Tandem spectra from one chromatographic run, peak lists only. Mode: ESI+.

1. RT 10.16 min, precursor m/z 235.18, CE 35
86.09|100

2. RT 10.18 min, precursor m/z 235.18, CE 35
86.08|100

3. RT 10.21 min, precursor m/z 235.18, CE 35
86.10|100

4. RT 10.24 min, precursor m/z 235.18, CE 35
86.11|100

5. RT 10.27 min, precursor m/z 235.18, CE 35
86.11|100

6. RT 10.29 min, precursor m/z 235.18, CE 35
86.07|100

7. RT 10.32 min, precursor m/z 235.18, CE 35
86.18|100

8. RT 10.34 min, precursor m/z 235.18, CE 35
86.08|100

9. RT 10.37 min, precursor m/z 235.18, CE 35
86.09|100

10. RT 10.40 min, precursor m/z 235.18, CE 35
86.09|100

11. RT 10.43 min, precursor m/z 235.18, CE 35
86.16|100

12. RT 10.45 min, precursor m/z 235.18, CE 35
86.10|100

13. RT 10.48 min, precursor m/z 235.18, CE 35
86.10|100

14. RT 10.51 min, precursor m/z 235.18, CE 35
86.10|100

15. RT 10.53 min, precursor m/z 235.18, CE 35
86.10|100

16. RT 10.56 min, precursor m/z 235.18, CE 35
86.08|100

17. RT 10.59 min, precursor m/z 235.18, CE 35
86.09|100

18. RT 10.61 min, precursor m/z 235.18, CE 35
86.11|100

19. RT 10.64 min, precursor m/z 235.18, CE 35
86.09|100

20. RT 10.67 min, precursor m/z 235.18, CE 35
86.08|100

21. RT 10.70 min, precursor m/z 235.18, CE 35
86.08|100

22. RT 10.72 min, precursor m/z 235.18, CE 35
86.09|100

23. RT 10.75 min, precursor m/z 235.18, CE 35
86.10|100

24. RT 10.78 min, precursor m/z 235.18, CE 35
86.09|100

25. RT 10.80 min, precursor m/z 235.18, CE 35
86.11|100

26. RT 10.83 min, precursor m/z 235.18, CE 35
86.17|100

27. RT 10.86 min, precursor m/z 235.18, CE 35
86.09|100

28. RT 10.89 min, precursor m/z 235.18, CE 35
86.08|100

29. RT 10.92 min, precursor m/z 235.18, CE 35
86.06|100

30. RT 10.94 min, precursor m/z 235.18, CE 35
86.15|100

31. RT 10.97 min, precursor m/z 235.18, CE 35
86.09|100

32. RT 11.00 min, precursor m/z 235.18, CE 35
86.09|100

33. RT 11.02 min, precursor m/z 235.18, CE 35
86.10|100

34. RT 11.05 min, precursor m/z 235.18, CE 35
86.09|100

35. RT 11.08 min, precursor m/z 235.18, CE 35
86.09|100

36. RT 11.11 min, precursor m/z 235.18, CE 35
86.08|100

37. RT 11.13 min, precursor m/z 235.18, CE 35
86.12|100

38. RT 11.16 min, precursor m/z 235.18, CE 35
86.10|100

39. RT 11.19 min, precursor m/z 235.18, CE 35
86.10|100

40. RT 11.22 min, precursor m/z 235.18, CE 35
86.17|100

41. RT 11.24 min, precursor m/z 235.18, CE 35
86.09|100

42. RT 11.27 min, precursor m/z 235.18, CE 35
86.09|100

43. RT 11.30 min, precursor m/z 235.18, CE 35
86.10|100

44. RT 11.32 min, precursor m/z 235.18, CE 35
86.10|100

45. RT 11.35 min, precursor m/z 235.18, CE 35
86.10|100

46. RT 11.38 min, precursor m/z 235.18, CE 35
86.07|100

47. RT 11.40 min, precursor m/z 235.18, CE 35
86.07|100

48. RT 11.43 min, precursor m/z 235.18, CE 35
86.08|100

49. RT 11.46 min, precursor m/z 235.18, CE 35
86.11|100

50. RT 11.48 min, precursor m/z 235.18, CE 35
86.11|100

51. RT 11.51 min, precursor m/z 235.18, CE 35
86.10|100

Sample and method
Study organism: Jatropha curcas
Acquired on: LTQ-FT (Thermo Fisher Scientific)
Sample: isolate: KDRI2022_MSR1_SSP003; organism: Jatropha curcas; tissue: leaf
Study: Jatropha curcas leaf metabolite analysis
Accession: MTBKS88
